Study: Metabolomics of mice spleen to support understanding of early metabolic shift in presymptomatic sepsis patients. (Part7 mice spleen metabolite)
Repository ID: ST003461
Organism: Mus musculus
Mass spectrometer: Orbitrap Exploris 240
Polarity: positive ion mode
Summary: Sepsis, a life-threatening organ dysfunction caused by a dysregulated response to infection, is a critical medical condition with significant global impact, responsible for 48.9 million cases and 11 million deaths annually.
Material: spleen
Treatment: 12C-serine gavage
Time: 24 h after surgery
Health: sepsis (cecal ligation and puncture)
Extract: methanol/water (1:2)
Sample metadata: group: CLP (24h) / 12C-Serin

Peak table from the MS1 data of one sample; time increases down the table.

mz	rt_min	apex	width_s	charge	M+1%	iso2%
263.142	6.25	1.8e6	2	-	-	-
553.822	6.25	1.5e6	3	2	34	-
625.787	6.25	1.2e6	3	2	74	-
314.207	6.25	1.2e6	3	-	-	-
641.756	6.25	9.3e5	3	2	67	-
500.356	6.25	7.7e5	3	-	-	-
332.218	6.25	7.5e5	3	-	-	-
485.772	6.25	7.1e5	3	2	47	-
607.078	6.25	6.8e5	3	-	-	-
606.827	6.25	6.5e5	3	2	104	-
417.528	6.25	6.2e5	3	-	-	-
525.555	6.25	5.5e5	3	-	-	-
391.197	6.25	4.5e5	3	-	-	-
525.304	6.25	4.5e5	3	-	-	-
393.212	6.25	4.2e5	3	-	-	-
722.413	6.25	3.9e5	3	-	-	-
650.362	6.25	3.7e5	3	-	-	-
725.663	6.25	3.3e5	3	-	-	-
808.767	6.25	3.1e5	3	-	-	-
642.721	6.25	3.0e5	3	-	-	-
718.378	6.25	2.9e5	3	-	-	-
604.831	6.26	1.6e6	3	2	75	-
484.759	6.26	7.8e5	3	-	-	-
343.198	6.26	7.7e5	4	-	-	-
384.771	6.26	6.4e5	3	-	-	-
494.797	6.26	5.7e5	3	-	-	-
239.137	6.26	5.2e5	7	-	-	-
371.229	6.26	4.8e5	3	-	-	-
541.803	6.26	4.5e5	3	2	52	-
707.732	6.26	3.7e5	3	-	-	-
416.756	6.26	3.5e5	4	2	63	-
593.340	6.26	3.4e5	5	-	-	-
492.779	6.27	2.0e6	3	2	52	-
762.092	6.27	1.4e6	3	3	126	-
470.782	6.27	1.0e6	3	2	67	-
460.313	6.27	8.3e5	3	-	-	-
297.144	6.27	8.2e5	3	-	-	-
566.075	6.27	8.2e5	3	-	-	-
761.439	6.27	7.5e5	3	3	111	-
565.825	6.27	7.1e5	3	2	63	-
729.081	6.27	6.8e5	3	3	104	-
804.443	6.27	6.5e5	2	-	-	-
527.282	6.27	6.0e5	3	-	-	-
408.685	6.27	5.7e5	3	-	-	-
754.097	6.27	5.7e5	3	3	71	-
447.229	6.27	5.5e5	3	-	-	-
209.138	6.27	5.3e5	3	-	-	-
538.962	6.27	4.7e5	3	3	92	-
797.085	6.27	2.8e5	3	-	-	-
757.420	6.29	2.1e6	3	3	105	-
643.300	6.29	1.4e6	3	2	75	-
555.314	6.29	1.1e6	5	1	19	-
515.355	6.29	8.7e5	5	1	27	-
70.257	6.29	8.3e5	3	-	-	-
397.244	6.29	7.7e5	5	1	21	-
246.170	6.29	7.4e5	3	-	-	-
303.095	6.29	7.1e5	3	-	-	-
451.267	6.29	7.0e5	3	-	-	-
438.714	6.29	6.0e5	3	-	-	-
70.313	6.29	5.5e5	3	-	-	-
423.260	6.29	5.5e5	5	-	-	-
659.269	6.29	5.4e5	3	2	70	-
891.311	6.29	4.9e5	3	-	-	-
568.315	6.29	4.3e5	3	-	-	-
891.111	6.29	4.1e5	3	-	-	-
548.968	6.29	3.2e5	3	-	-	-
686.373	6.29	3.1e5	3	-	-	-
275.160	6.30	1.8e6	6	1	13	-
761.364	6.30	1.3e6	3	2	78	-
561.320	6.30	9.8e5	3	-	-	-
527.355	6.30	9.8e5	3	-	-	-
507.912	6.30	9.4e5	3	3	85	-
777.332	6.30	7.8e5	3	2	81	-
315.132	6.30	6.5e5	3	-	-	-
518.892	6.30	5.8e5	3	-	-	-
72.081	6.30	5.3e5	3	-	-	-
532.814	6.30	3.6e5	3	-	-	-
788.323	6.30	3.3e5	3	-	-	-
499.324	6.30	3.1e5	4	-	-	-
744.356	6.30	3.0e5	3	-	-	-
642.353	6.30	2.9e5	5	-	-	-
403.713	6.31	2.1e6	3	2	36	-
441.788	6.31	1.1e6	3	2	52	-
430.302	6.31	1.0e6	3	-	-	-
358.207	6.31	6.6e5	3	-	-	-
428.204	6.31	5.3e5	3	-	-	-
624.365	6.31	4.6e5	3	-	-	-
637.856	6.31	3.3e5	3	-	-	-
786.431	6.31	3.3e5	3	1	55	-
658.690	6.32	2.1e6	3	3	101	-
213.160	6.32	1.7e6	3	-	-	-
330.142	6.32	1.7e6	3	1	16	-
700.839	6.32	1.5e6	3	2	78	-
467.562	6.32	1.4e6	3	3	75	-
532.371	6.32	1.4e6	2	-	-	-
324.190	6.32	1.2e6	7	-	-	-
745.415	6.32	1.2e6	2	-	-	-
132.102	6.32	1.1e6	3	-	-	-
185.165	6.32	9.7e5	2	-	-	-
331.095	6.32	8.7e5	3	-	-	-
